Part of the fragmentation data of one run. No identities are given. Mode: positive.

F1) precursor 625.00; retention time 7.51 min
strong (>30%): 84.960 98.985 149.024 201.048 207.066 265.109 279.094 303.280 331.199 357.204 400.211 429.190 431.257 503.319 505.335 569.201 593.387 613.226
medium (5-30%): 228.085 401.215 429.247 444.200

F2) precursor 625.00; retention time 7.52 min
strong (>30%): 84.960 98.985 139.123 149.024 201.047 207.066 265.108 279.093 303.280 331.198 333.203 357.169 357.204 400.210 429.188 429.245 431.255 444.199 503.319 505.334 593.387 613.227

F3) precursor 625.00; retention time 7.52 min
strong (>30%): 84.960 91.054 98.984 139.123 149.024 201.046 207.066 265.108 279.095 303.280 315.169 331.199 333.207 357.170 400.210 429.190 444.201 503.318 505.335 593.388 613.226
medium (5-30%): 335.219

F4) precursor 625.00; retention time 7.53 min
strong (>30%): 84.960 98.985 139.123 201.047 207.066 279.094 303.280 313.189 333.205 357.169 429.189 444.199 503.319 505.335 593.386 613.227
medium (5-30%): 91.055 149.023 265.108 315.169 331.199 400.212

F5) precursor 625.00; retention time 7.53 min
strong (>30%): 84.960 98.985 149.024 201.047 207.065 279.094 303.279 313.189 357.171 429.189 503.319 505.334 591.253 593.388 613.227
medium (5-30%): 91.054 231.109 265.108 333.205 335.220 444.201 583.309

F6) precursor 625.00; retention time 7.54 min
strong (>30%): 84.960 91.055 98.985 149.024 201.047 207.067 231.110 265.107 279.095 313.188 315.194 333.204 357.168 357.206 429.189 503.319 505.334 583.310 591.254 593.387 613.227
medium (5-30%): 335.220

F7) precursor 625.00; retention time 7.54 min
strong (>30%): 84.960 91.055 98.984 112.113 149.024 201.047 207.066 231.109 265.109 279.093 313.188 315.195 333.204 357.203 429.190 481.229 497.272 503.319 505.335 591.255 593.387 613.226

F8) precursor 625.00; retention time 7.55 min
strong (>30%): 84.960 98.984 149.024 201.047 207.067 265.108 279.094 313.188 315.195 317.134 333.106 333.205 335.219 339.121 357.205 481.233 497.271 503.319 505.334 591.254 593.387 613.226

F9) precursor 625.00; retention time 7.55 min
strong (>30%): 333.105 339.121
medium (5-30%): 84.960 98.984 149.024 201.047 207.066 279.094 313.188 315.196 317.134 340.125 357.203 446.267 481.231 497.271 503.318 505.333 591.255 593.387 609.159 613.227

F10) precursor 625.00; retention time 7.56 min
strong (>30%): 333.105 339.122
medium (5-30%): 84.960 149.024 201.047 207.066 279.094 315.196 317.133 334.109 340.125 341.122 355.093 413.125 446.270 503.319 505.335 591.255 593.387 609.159 613.227
weak (<5%): 98.984

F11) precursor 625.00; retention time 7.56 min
strong (>30%): 333.105 339.121
medium (5-30%): 84.960 149.024 201.047 207.066 279.093 317.131 334.108 340.124 355.092 503.319 505.334 609.158
weak (<5%): 333.203 335.104 341.120 413.122 433.270 446.270 593.387 613.225

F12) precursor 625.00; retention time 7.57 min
strong (>30%): 333.105 339.121
medium (5-30%): 84.960 149.024 201.047 207.066 279.094 317.129 334.109 340.125 341.121 355.093 609.159
weak (<5%): 265.108 306.291 335.103 358.154 413.124 503.319 505.334 593.384 613.226

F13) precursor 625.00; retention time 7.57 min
strong (>30%): 333.104 339.121
medium (5-30%): 84.960 149.024 201.047 207.066 279.094 306.290 317.130 334.108 340.125 341.121 355.092 609.158
weak (<5%): 265.108 335.104 358.154 413.123 475.243 503.319 505.333 613.227

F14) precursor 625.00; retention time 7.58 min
strong (>30%): 333.104 339.122
medium (5-30%): 84.960 201.047 207.066 279.094 306.291 317.129 334.108 340.125 355.093 609.159
weak (<5%): 91.055 149.024 152.108 265.108 335.105 341.121 358.155 413.123 475.243 503.319

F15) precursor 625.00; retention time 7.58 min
strong (>30%): 333.104 339.121
medium (5-30%): 84.960 149.025 152.107 201.047 207.066 279.094 306.205 306.290 317.128 334.108 340.124 341.122 355.092 609.158
weak (<5%): 91.054 236.145 295.131 301.187 413.123 503.319

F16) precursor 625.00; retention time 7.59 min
strong (>30%): 333.105 339.121
medium (5-30%): 84.960 149.024 152.107 201.047 207.066 236.145 279.093 301.189 306.205 317.129 334.108 340.125 355.092 413.125 609.158
weak (<5%): 91.054 100.112 265.108 341.121 503.319

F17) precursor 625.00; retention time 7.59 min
strong (>30%): 333.105 339.122
medium (5-30%): 84.960 91.055 100.113 119.086 149.024 152.107 201.047 207.065 236.145 279.094 301.188 306.205 334.108 340.124 355.091 357.203 409.182 413.123 437.193 609.158

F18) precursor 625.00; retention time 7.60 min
strong (>30%): 333.104 339.121
medium (5-30%): 84.960 91.054 119.086 145.101 149.025 152.107 201.047 207.066 236.145 279.094 301.189 306.205 323.184 333.203 340.126 353.183 357.205 409.182 437.193 609.159

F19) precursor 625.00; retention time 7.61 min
strong (>30%): 84.960 201.047 279.094 333.105 339.122 409.182
medium (5-30%): 91.055 119.086 145.102 149.024 152.107 207.067 301.189 306.205 323.185 333.203 351.207 353.181 357.204 369.202 437.192 609.159

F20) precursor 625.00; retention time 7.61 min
strong (>30%): 84.960 145.101 201.047 207.066 279.094 299.201 333.105 339.122 351.206 409.181 426.273
medium (5-30%): 91.055 149.024 265.109 301.189 306.204 333.203 352.208 353.184 357.205 437.194 609.157

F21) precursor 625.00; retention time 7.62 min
strong (>30%): 339.122 351.205
medium (5-30%): 84.960 91.055 119.086 145.102 149.025 201.047 207.067 265.107 279.094 299.201 301.189 333.105 333.204 335.219 352.209 357.205 397.184 409.182 426.273 439.357

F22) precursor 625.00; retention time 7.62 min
strong (>30%): 351.205
medium (5-30%): 84.960 91.054 130.029 145.102 148.039 201.047 207.065 265.107 279.094 299.201 333.202 339.122 352.208 357.205 397.185 409.182 421.347 426.272 439.357 490.231 597.374

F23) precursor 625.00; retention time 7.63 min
strong (>30%): 351.205 439.357
medium (5-30%): 84.960 91.055 130.029 145.101 148.040 201.048 207.066 265.108 279.094 315.203 352.208 397.183 409.182 421.347 426.273 440.361 490.232 509.144 597.377 611.303

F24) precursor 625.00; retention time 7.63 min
strong (>30%): 351.205 439.357
medium (5-30%): 84.960 130.030 145.101 148.040 201.047 265.108 279.094 315.203 352.208 373.199 397.185 421.348 426.274 440.361 490.232 490.735 509.143 597.378 611.304 615.389

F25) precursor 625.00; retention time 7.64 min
strong (>30%): 351.205 439.357 611.304
medium (5-30%): 84.960 130.030 148.040 201.047 265.109 279.094 315.203 352.208 357.204 397.185 421.346 440.360 490.232 490.733 509.143 597.378 598.384 612.308 615.390

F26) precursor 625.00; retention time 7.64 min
strong (>30%): 351.205 439.357 611.304
medium (5-30%): 84.960 148.039 201.047 207.066 265.108 279.094 315.204 352.208 357.204 373.198 397.185 421.347 440.359 490.232 490.734 509.142 597.377 612.308 615.389

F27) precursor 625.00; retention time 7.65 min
strong (>30%): 315.203 351.205 439.357 509.142 611.304
medium (5-30%): 84.960 149.024 201.047 207.066 265.109 266.191 279.094 352.208 357.205 373.199 397.186 421.346 440.361 490.233 490.733 597.378 612.308

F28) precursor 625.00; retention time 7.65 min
strong (>30%): 84.960 201.047 279.094 315.204 351.205 373.200 439.357 509.143 611.303
medium (5-30%): 149.024 207.066 265.109 266.191 352.208 354.207 357.204 397.185 421.346 440.361 490.234 597.377 612.307

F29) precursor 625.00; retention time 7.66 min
strong (>30%): 84.960 149.024 201.047 207.065 265.107 279.094 315.203 351.205 354.204 357.203 373.199 397.184 439.357 509.141 611.303 612.308
medium (5-30%): 91.055 229.048 333.205 335.218 536.318 587.115

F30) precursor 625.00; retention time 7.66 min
strong (>30%): 84.960 91.054 149.024 201.047 207.066 229.049 265.107 266.190 279.095 309.184 315.202 333.205 351.206 354.206 357.204 373.200 397.184 400.174 439.357 509.143 536.319 611.303

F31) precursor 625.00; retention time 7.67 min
strong (>30%): 84.960 91.054 105.071 149.023 152.108 201.047 207.066 229.049 265.108 279.094 309.184 333.203 335.218 351.209 357.204 373.200 397.185 413.123 425.179 509.143 536.318 611.304

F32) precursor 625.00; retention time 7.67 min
strong (>30%): 84.960 279.096 397.185
medium (5-30%): 77.039 81.070 83.086 91.054 95.086 100.076 100.112 149.024 201.047 207.066 229.047 265.107 333.205 335.222 357.203 373.200 375.218 509.146 536.322

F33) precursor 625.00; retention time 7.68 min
strong (>30%): 84.960 91.054 105.070 149.024 201.047 207.066 229.049 265.108 279.094 329.138 333.205 335.220 357.204 373.200 375.216 397.184 413.125 424.246 425.178 465.117 509.143 536.321

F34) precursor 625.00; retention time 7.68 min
strong (>30%): 84.960 91.055 105.034 149.024 201.048 207.066 229.049 265.107 279.094 329.136 357.204 358.236 372.243 373.200 375.217 397.185 413.125 424.247 465.116 509.142 536.318 569.201

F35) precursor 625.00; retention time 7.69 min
strong (>30%): 329.137 372.243
medium (5-30%): 84.960 91.054 105.034 149.024 201.047 207.066 229.048 265.108 279.094 330.140 357.201 358.235 373.199 375.217 397.184 409.184 424.246 465.116 509.142 569.198

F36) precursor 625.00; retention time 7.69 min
strong (>30%): 329.136
medium (5-30%): 77.039 84.960 105.034 201.046 207.066 279.094 330.139 358.235 372.243 397.184 465.115 509.143 569.198
weak (<5%): 91.054 141.070 149.024 357.201 373.246 409.184 424.246 437.228

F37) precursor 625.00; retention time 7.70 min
strong (>30%): 329.137
medium (5-30%): 77.039 105.034 330.140 358.235 372.244
weak (<5%): 84.960 91.055 115.054 128.063 141.071 143.085 154.077 169.101 173.058 201.047 329.320 373.246 397.185 437.228 465.116 569.200

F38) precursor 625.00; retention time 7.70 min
strong (>30%): 329.137
medium (5-30%): 77.039 105.034 141.070 330.139 358.235 372.243
weak (<5%): 91.055 115.054 128.062 129.069 143.085 152.062 153.070 154.077 169.101 171.117 173.057 215.107 329.320 331.143 373.248

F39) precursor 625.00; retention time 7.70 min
strong (>30%): 329.138
medium (5-30%): 77.039 105.034 141.070 154.078 169.101 330.140 372.244
weak (<5%): 91.054 115.055 128.062 129.070 143.086 152.062 153.069 171.117 173.058 197.097 215.107 329.320 331.143 358.236

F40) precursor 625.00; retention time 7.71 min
strong (>30%): 329.137
medium (5-30%): 77.039 105.034 141.070 154.077 330.141
weak (<5%): 91.054 115.054 128.062 129.069 137.060 143.086 152.062 153.069 169.101 171.116 173.058 197.097 215.107 313.163 358.235 372.244

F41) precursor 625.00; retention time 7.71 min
strong (>30%): 329.136
medium (5-30%): 77.039 105.034 141.070 154.078 169.101 330.141
weak (<5%): 91.055 106.038 115.055 128.062 129.069 137.060 143.086 152.062 153.070 171.117 173.058 197.097 215.107 313.163 391.107

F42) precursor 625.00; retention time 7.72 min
strong (>30%): 105.034 329.138
medium (5-30%): 77.039 128.062 141.070 153.070 154.077 169.101 173.058 329.320 330.140
weak (<5%): 91.055 115.054 129.069 137.060 143.085 152.062 171.117 197.097 215.107 331.142 391.107

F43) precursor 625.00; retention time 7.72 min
strong (>30%): 329.137
medium (5-30%): 77.039 105.034 141.070 154.078 169.102 330.140
weak (<5%): 91.055 115.055 128.062 129.069 137.060 143.086 152.062 153.070 171.117 173.058 197.097 215.108 313.163 331.141 391.107

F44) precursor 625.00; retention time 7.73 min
strong (>30%): 329.137
medium (5-30%): 77.039 105.034 141.070 154.078 169.101 330.140
weak (<5%): 91.054 115.055 128.062 129.069 137.060 143.086 152.062 153.070 171.117 173.058 197.097 215.107 313.163 331.145 398.241

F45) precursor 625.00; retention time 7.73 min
strong (>30%): 105.034 329.137
medium (5-30%): 77.039 128.062 141.070 153.070 154.077 169.101 173.058 330.139
weak (<5%): 91.055 115.055 129.069 137.060 143.086 152.063 171.117 197.096 215.107 313.162 329.320 398.242

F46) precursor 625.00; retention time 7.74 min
strong (>30%): 329.137
medium (5-30%): 77.039 105.034 128.062 141.070 153.070 154.078 169.101 330.140
weak (<5%): 91.055 115.055 129.069 143.085 152.062 171.117 173.058 197.096 201.047 215.107 329.320 398.242 569.200

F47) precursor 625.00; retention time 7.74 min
strong (>30%): 329.136
medium (5-30%): 77.039 105.034 128.062 141.070 154.077 169.101 330.140 569.199
weak (<5%): 84.960 91.054 115.055 129.069 143.086 152.063 153.070 171.117 173.058 201.047 215.107 329.320 399.199

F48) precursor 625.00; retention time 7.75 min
strong (>30%): 329.137
medium (5-30%): 77.039 84.961 91.055 105.034 128.062 129.070 141.070 154.078 169.102 199.112 201.047 219.175 279.094 297.147 313.150 330.140 357.204 399.198 404.232 536.320 569.200

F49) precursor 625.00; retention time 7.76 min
strong (>30%): 219.175 313.142 329.137 357.204 536.319 569.200
medium (5-30%): 84.960 91.055 105.034 128.062 201.048 207.066 265.108 279.094 297.147 302.305 330.140 335.220 358.207 399.200 404.232 570.204

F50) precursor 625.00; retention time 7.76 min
strong (>30%): 219.175 302.306 313.142 329.137 357.204 569.200
medium (5-30%): 84.960 91.055 105.034 128.063 201.046 203.144 207.066 220.179 265.108 279.095 335.220 358.207 359.198 404.233 536.320 570.204

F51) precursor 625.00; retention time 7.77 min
strong (>30%): 219.175 302.306 313.142 357.204 569.200
medium (5-30%): 84.960 91.054 128.063 149.025 201.047 203.144 207.065 220.179 279.094 329.137 333.204 335.220 358.208 359.197 536.320 570.205 577.357

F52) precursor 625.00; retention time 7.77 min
strong (>30%): 219.175 302.306 313.142 357.204 569.200
medium (5-30%): 84.960 91.055 128.063 149.024 194.154 201.047 207.066 265.107 279.094 303.309 329.136 335.220 358.208 359.197 397.184 423.200 570.204

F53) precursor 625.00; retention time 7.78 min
strong (>30%): 302.305 313.142 329.136 357.204 423.199 569.200
medium (5-30%): 84.960 91.054 105.034 115.055 128.062 149.024 166.160 194.154 201.047 207.067 219.174 279.094 335.221 358.208 359.196 570.204

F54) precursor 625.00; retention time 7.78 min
strong (>30%): 194.154 313.142 329.136 357.204 423.199
medium (5-30%): 84.960 105.034 155.085 166.159 195.114 201.047 207.067 219.175 279.094 302.306 330.139 334.236 335.223 358.209 359.196 424.203 569.200

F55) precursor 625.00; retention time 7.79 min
strong (>30%): 329.137 423.199
medium (5-30%): 84.960 91.055 105.034 128.063 129.069 153.070 155.086 166.159 194.155 195.114 201.047 279.093 302.307 313.142 330.139 334.235 335.223 357.204 424.202 569.199

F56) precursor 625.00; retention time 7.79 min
strong (>30%): 329.137 423.200
medium (5-30%): 77.039 84.960 91.055 105.034 115.054 128.062 129.069 153.070 155.086 166.159 194.155 195.113 201.047 279.094 313.143 330.140 334.235 357.204 424.203 569.199

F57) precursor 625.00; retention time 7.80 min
strong (>30%): 329.137 423.199
medium (5-30%): 77.039 84.960 105.034 115.055 128.062 129.069 153.070 155.086 194.155 195.114 201.047 279.094 330.140 357.205 424.203
weak (<5%): 91.054 157.101 166.159 258.281 569.199

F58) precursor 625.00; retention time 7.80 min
strong (>30%): 329.136 423.199
medium (5-30%): 77.039 105.034 115.055 128.062 129.069 153.069 155.085 194.154 330.140 357.204 424.202 569.198
weak (<5%): 84.960 157.101 183.081 195.113 201.047 279.093 466.219 539.210

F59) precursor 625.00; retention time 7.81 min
strong (>30%): 329.137
medium (5-30%): 77.039 105.034 115.054 128.062 129.069 153.070 155.086 330.140 357.204 423.199 424.202 466.220 539.211 569.199
weak (<5%): 84.960 157.101 183.081 201.047 279.095 289.116 609.159

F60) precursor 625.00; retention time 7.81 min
strong (>30%): 329.136
medium (5-30%): 77.039 105.034 115.054 128.062 129.070 153.070 155.085 289.115 295.132 330.140 357.204 423.199 466.221 539.210 569.198
weak (<5%): 84.960 201.047 207.065 279.094 467.224 609.158

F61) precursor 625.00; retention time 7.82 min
strong (>30%): 329.136
medium (5-30%): 84.960 105.034 128.062 129.070 153.070 155.085 201.047 207.066 279.094 289.115 295.132 330.140 343.190 357.204 423.199 466.221 467.224 539.209 567.274 569.198 609.159

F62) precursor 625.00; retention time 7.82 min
strong (>30%): 289.115 295.131 329.136 539.210
medium (5-30%): 84.960 105.034 129.069 149.024 155.085 201.047 207.066 265.108 279.094 330.140 343.189 357.205 423.200 466.220 467.225 567.274 569.198 609.158

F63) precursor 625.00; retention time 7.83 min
strong (>30%): 289.115 295.132 329.136 343.188 466.221 539.210 567.274 569.199
medium (5-30%): 84.959 105.034 149.024 201.047 207.066 265.108 279.094 330.139 357.204 367.210 563.376 577.357 601.133 609.158

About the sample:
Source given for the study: cover crops
Material: root exudate
Setting: hydroponic
Method: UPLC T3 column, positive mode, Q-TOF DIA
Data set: CoverCrop RootExudates LCMS/MS DIA
Keywords: cover crops, root exudates
